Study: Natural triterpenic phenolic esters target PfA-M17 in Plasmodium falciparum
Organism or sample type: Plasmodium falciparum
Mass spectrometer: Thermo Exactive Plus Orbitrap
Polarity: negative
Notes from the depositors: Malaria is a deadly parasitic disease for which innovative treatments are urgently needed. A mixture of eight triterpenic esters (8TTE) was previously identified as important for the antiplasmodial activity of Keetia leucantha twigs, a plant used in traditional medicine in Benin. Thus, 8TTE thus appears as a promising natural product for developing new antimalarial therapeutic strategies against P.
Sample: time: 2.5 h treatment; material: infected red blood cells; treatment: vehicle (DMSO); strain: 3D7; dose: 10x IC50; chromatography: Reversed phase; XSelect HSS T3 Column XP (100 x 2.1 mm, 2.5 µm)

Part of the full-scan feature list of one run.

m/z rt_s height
141.016 4 5.3e6
96.969 7 1.4e6
96.969 8 1.4e6
174.956 9 2.6e6
141.016 10 5.1e6
96.969 12 1.4e6
96.969 17 1.4e6
116.928 17 9.6e5
141.017 18 5.4e6
96.969 18 1.3e6
217.002 20 2.6e6
287.889 20 8.3e5
116.928 21 9.7e5
141.017 22 4.9e6
96.969 24 1.3e6
116.928 26 9.9e5
287.889 27 7.7e5
96.969 31 1.4e6
174.956 32 2.2e6
141.017 35 5.4e6
217.002 35 2.6e6
174.956 35 2.2e6
96.969 35 1.3e6
155.001 38 8.7e5
96.969 44 1.4e6
116.928 45 1.3e6
236.992 49 8.3e5
176.980 49 5.4e5
343.036 49 3.0e6
283.028 51 5.0e6
365.031 52 2.6e6
447.034 52 2.2e6
529.036 52 5.9e5
143.020 52 9.7e5
156.990 53 2.0e6
169.048 54 9.7e5
143.020 58 1.5e6
169.048 58 9.6e5
223.024 58 7.4e5
141.004 59 5.5e5
119.035 61 8.2e5
305.029 62 5.7e5
169.048 63 1.1e6
141.019 63 2.9e6
223.013 64 9.7e5
169.048 66 1.3e6
201.025 66 8.1e5
141.013 68 2.7e6
141.033 68 5.6e5
141.004 69 1.1e6
141.037 69 6.7e5
140.999 69 5.6e5
305.013 70 8.2e5
140.970 71 1.4e6
756.038 71 7.1e5
797.039 71 2.5e6
141.062 71 1.5e6
223.024 71 1.4e6
223.013 71 1.3e6
305.030 71 1.0e6
141.003 72 1.6e6
141.028 72 1.6e6
731.011 72 3.7e6
169.048 72 2.0e6
764.025 72 8.9e5
723.023 72 8.2e5
387.012 72 6.9e5
387.038 73 6.0e5
227.101 74 1.0e6
471.032 74 1.0e6
201.025 75 1.3e6
140.778 75 9.2e5
387.015 75 6.6e5
127.001 75 6.2e5
145.097 75 9.3e5
223.014 76 1.8e6
305.014 76 1.3e6
225.023 76 2.0e6
186.038 76 1.3e6
305.013 76 1.2e6
154.062 77 1.2e6
131.046 78 8.4e5
169.048 78 2.5e6
500.976 78 1.7e6
336.970 78 1.6e6
418.973 78 1.6e6
582.979 78 1.5e6
119.035 78 1.2e6
664.982 78 1.2e6
746.985 78 1.1e6
251.050 78 7.8e5
145.061 79 5.2e6
102.056 79 1.3e6
104.035 79 8.2e5
732.014 79 7.9e5
348.064 79 8.7e5
142.022 79 6.2e5
236.065 80 5.5e6
184.058 80 3.5e6
89.024 80 3.2e6
335.068 80 2.9e6
565.102 80 2.8e6
186.038 80 2.5e6
647.105 80 1.6e6
213.049 80 1.5e6
309.067 80 1.5e6
113.024 80 1.3e6
101.024 80 1.3e6
255.107 80 1.3e6
318.067 80 1.3e6
156.027 80 1.2e6
729.108 80 1.1e6
499.074 80 1.0e6
266.061 80 1.0e6
252.046 80 9.5e5
391.070 80 8.1e5
581.076 80 7.4e5
334.049 80 7.3e5
268.041 80 6.0e5
663.079 80 5.5e5
227.064 80 5.1e6
200.053 80 4.0e6
170.043 80 3.8e6
161.045 80 3.7e6
131.046 80 3.7e6
88.040 80 3.3e6
130.051 80 2.8e6
102.056 80 2.6e6
201.025 80 2.0e6
143.034 80 1.8e6
403.082 80 1.4e6
417.070 80 1.2e6
261.058 80 9.7e5
282.056 80 8.4e5
212.053 80 6.7e5
304.017 80 5.7e5
165.078 80 5.6e5
119.035 81 4.0e6
113.024 81 2.7e6
173.104 81 2.4e6
263.096 81 2.1e6
222.014 81 1.6e6
579.174 81 1.4e6
149.045 81 9.4e5
131.035 81 8.7e5
181.071 81 8.4e5
414.142 81 6.5e5
661.176 81 5.8e5
268.103 82 4.7e6
325.124 82 4.2e6
334.125 82 2.4e6
378.131 82 1.3e6
405.141 82 1.2e6
348.120 82 1.1e6
359.119 82 1.1e6
185.092 82 9.0e5
155.001 82 8.5e5
364.115 82 7.4e5
254.087 82 7.3e5
310.114 82 7.2e5
282.119 82 6.9e5
127.051 82 6.5e5
284.098 82 3.3e6
238.088 82 2.4e6
392.160 82 2.0e6
369.144 82 1.0e6
215.103 82 1.0e6
333.078 82 9.7e5
735.269 82 6.5e5
513.144 82 5.8e5
420.156 83 5.1e6
383.160 83 4.0e6
713.287 83 6.3e5
658.255 83 6.2e5
378.110 83 3.5e6
477.175 83 6.3e5
422.142 83 5.5e5
168.043 84 4.5e6
114.056 84 1.5e6
104.035 84 2.0e6
113.024 85 1.6e6
143.034 85 1.4e6
320.074 85 1.2e6
311.109 85 9.4e5
130.062 85 8.4e5
400.091 85 7.5e5
294.119 87 3.6e6
143.034 87 1.3e6
374.136 87 6.5e5
323.077 87 5.5e5
156.990 87 1.8e6
227.064 87 1.0e6
200.053 87 7.3e5
88.040 88 2.1e6
196.058 88 1.9e6
89.024 88 2.6e6
222.014 93 1.7e6
237.086 94 6.0e5
324.082 94 1.1e6
415.182 95 5.4e6
